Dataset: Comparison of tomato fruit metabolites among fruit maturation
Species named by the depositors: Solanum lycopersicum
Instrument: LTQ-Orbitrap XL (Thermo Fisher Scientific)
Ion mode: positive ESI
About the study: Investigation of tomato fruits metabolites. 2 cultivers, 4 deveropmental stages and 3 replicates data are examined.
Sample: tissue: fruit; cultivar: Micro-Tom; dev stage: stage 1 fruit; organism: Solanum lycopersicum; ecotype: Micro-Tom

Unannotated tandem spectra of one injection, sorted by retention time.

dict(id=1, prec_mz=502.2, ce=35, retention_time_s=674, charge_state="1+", moz=[235.9, 253.9, 254.9, 416.0, 457.9, 458.9, 484.0, 501.9], ab=[7, 163, 32, 14, 17, 6, 6, 999])

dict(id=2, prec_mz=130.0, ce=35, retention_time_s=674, moz=[129.6], ab=[999])

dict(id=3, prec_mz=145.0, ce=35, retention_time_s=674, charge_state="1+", moz=[132.0, 144.7], ab=[1, 999])

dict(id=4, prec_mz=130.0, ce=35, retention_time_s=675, moz=[129.7], ab=[999])

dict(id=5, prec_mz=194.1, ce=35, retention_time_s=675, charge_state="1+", moz=[111.9, 165.8, 167.0, 193.7], ab=[1, 4, 1, 999])

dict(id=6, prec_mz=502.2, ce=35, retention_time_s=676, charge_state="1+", moz=[235.9, 237.0, 253.9, 254.9, 415.9, 457.9, 483.9, 484.7, 501.9], ab=[13, 8, 152, 45, 16, 25, 5, 6, 999])

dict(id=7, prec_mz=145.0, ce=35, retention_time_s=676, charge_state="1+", moz=[144.6], ab=[999])

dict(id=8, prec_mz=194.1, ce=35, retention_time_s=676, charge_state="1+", moz=[193.7], ab=[999])

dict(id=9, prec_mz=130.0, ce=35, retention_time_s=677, moz=[129.7], ab=[999])

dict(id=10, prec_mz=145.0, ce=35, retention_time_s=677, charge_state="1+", moz=[144.8], ab=[999])

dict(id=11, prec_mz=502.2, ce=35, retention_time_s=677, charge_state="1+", moz=[235.9, 253.8, 254.9, 415.9, 416.9, 458.0, 459.0, 484.2, 501.9], ab=[9, 162, 35, 12, 5, 16, 6, 10, 999])

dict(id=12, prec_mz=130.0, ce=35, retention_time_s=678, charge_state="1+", moz=[129.7], ab=[999])

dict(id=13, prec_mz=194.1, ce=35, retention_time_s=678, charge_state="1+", moz=[193.7], ab=[999])

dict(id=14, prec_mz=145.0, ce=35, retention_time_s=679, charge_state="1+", moz=[144.7], ab=[999])

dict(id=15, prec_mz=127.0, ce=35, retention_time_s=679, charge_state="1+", moz=[126.7], ab=[999])

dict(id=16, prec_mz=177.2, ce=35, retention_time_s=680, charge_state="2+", moz=[176.8, 177.4], ab=[999, 47])

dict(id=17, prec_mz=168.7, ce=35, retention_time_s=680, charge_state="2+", moz=[168.3], ab=[999])

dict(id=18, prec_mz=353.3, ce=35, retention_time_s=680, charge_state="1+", moz=[353.0], ab=[999])

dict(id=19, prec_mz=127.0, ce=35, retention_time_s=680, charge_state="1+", moz=[96.9, 98.9], ab=[584, 999])

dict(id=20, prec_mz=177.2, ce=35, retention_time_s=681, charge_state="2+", moz=[176.9], ab=[999])

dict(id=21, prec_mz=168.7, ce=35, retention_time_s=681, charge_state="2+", moz=[168.4], ab=[999])

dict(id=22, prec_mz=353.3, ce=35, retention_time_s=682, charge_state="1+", moz=[353.0], ab=[999])

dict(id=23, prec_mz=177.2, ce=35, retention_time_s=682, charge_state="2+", moz=[168.4, 176.9, 202.8, 278.8], ab=[135, 999, 10, 5])

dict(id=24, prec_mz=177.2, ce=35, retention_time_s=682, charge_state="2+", moz=[176.8], ab=[999])

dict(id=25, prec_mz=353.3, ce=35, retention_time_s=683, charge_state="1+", moz=[353.0], ab=[999])

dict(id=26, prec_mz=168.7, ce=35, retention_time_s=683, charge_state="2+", moz=[168.4], ab=[999])

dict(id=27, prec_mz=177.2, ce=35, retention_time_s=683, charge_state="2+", moz=[168.4, 176.9, 202.9, 278.9], ab=[131, 999, 12, 7])

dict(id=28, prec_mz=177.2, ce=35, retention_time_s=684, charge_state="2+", moz=[176.9], ab=[999])

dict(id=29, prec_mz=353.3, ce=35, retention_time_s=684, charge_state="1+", moz=[353.0], ab=[999])

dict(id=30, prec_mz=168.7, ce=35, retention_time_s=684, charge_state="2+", moz=[168.4], ab=[999])
